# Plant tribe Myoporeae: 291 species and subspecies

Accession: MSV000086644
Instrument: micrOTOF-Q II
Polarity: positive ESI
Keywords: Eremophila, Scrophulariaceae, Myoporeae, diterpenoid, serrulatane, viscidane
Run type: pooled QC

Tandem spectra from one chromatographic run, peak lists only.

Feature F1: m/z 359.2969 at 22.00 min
85.101,"100"
71.085,"99"
95.085,"71"
97.101,"42"
109.102,"41"
83.085,"35"
81.070,"31"
67.054,"22"
341.302,"22"
123.119,"21"
267.263,"20"
69.068,"15"
111.115,"13"
285.272,"12"
99.117,"11"
86.102,"9"
249.257,"9"
113.135,"9"
75.044,"8"
110.103,"8"
268.265,"8"
137.129,"7"
84.088,"7"
125.129,"6"
96.090,"6"
85.064,"6"
57.069,"5"
151.159,"5"

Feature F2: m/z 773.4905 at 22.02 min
611.464,"100"
612.467,"56"
335.260,"24"
259.208,"19"
333.247,"13"
613.463,"9"
261.229,"8"
241.191,"7"
336.258,"6"
175.148,"6"
593.456,"6"
334.248,"6"
593.515,"5"
719.484,"5"
257.188,"5"
755.632,"5"
81.065,"5"
97.069,"4"
756.528,"4"
403.334,"4"
635.459,"4"
503.372,"4"
519.381,"4"
611.706,"4"
737.496,"4"
755.508,"4"
147.122,"4"
120.088,"3"

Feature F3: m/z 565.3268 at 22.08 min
429.222,"100"
430.236,"24"
343.225,"8"
341.319,"7"
232.180,"6"
503.238,"6"
431.236,"5"
67.059,"5"
243.244,"5"

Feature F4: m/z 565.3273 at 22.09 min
429.224,"100"
430.226,"22"
343.214,"14"
267.270,"7"
303.234,"5"
555.610,"5"
213.159,"4"
297.205,"4"

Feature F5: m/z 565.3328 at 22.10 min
429.223,"100"
430.228,"20"
431.231,"8"
343.222,"7"
387.769,"7"
97.099,"7"
391.252,"5"

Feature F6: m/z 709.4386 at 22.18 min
303.232,"100"
304.235,"22"
285.224,"18"
267.210,"12"
81.069,"8"
275.242,"7"
241.191,"6"
121.101,"6"
191.137,"6"
259.206,"6"
161.134,"6"
123.112,"5"
159.118,"5"
207.140,"5"
96.083,"5"
276.233,"5"
260.221,"5"
215.145,"4"
305.236,"4"
147.118,"4"
243.246,"4"
135.117,"4"
185.141,"4"
191.093,"4"
227.209,"4"
261.213,"4"
79.054,"4"
137.090,"4"

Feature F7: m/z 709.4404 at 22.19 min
303.233,"100"
304.241,"19"
285.223,"11"
267.209,"10"
286.219,"7"
161.127,"6"
109.064,"5"
179.144,"5"
305.244,"4"
241.198,"4"
123.114,"4"
257.228,"4"
259.207,"4"
95.084,"4"
177.163,"3"
221.186,"3"
175.143,"3"
215.176,"3"
133.102,"3"
267.256,"3"
81.071,"3"
193.157,"3"
162.135,"3"
183.200,"3"
135.115,"3"
187.150,"3"
107.085,"3"
109.106,"3"

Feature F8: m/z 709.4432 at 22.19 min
303.234,"100"
304.237,"19"
285.222,"14"
267.210,"12"
135.116,"8"
109.066,"6"
286.223,"6"
175.144,"5"
179.147,"5"
241.190,"4"
257.235,"4"
259.205,"4"
81.068,"4"
173.138,"4"
161.135,"4"
215.142,"4"
189.133,"3"
133.096,"3"
125.097,"3"
109.099,"3"
163.142,"3"
227.179,"3"
261.216,"3"
137.095,"3"
268.212,"3"
107.085,"3"
123.116,"3"
275.238,"3"

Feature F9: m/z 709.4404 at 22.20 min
303.232,"100"
304.234,"23"
285.219,"18"
267.209,"10"
161.131,"6"
81.070,"6"
227.184,"5"
135.118,"5"
123.116,"4"
95.084,"4"
286.216,"4"
257.224,"4"
109.065,"3"
201.161,"3"
179.144,"3"
259.202,"3"
107.087,"3"
207.139,"2"
137.099,"2"
189.165,"2"
121.109,"2"
199.153,"2"
165.125,"2"
229.155,"2"
145.108,"2"
162.137,"2"
268.215,"2"
275.234,"2"

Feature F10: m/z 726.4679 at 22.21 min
303.230,"100"
304.235,"30"
285.220,"13"
267.210,"10"
259.201,"8"
285.258,"7"
305.213,"7"
483.365,"6"
81.073,"6"
201.174,"5"
245.131,"5"
253.232,"5"
95.086,"5"
211.146,"5"
189.196,"4"
173.135,"4"
286.226,"4"

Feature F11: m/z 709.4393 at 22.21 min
303.230,"100"
304.235,"20"
285.224,"17"
267.212,"12"
286.221,"5"
161.132,"5"
227.180,"4"
95.086,"4"
179.144,"4"
135.115,"3"
81.070,"3"
123.117,"3"
201.164,"3"
137.095,"3"
149.131,"3"
259.206,"3"
241.193,"3"
147.117,"3"
153.128,"2"
268.226,"2"
275.232,"2"
225.162,"2"
175.155,"2"
187.147,"2"
257.232,"2"
107.082,"2"
83.084,"2"
221.156,"2"

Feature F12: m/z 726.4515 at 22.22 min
303.233,"100"
304.232,"29"
285.221,"22"
267.209,"11"
313.271,"7"
135.117,"6"
227.135,"6"
81.076,"6"
305.231,"5"
121.108,"4"
483.361,"4"
558.977,"4"
275.234,"4"
268.204,"4"
243.179,"4"
257.226,"4"
709.480,"4"
139.129,"4"
255.214,"4"
259.217,"3"
286.216,"3"
225.166,"3"
179.221,"3"
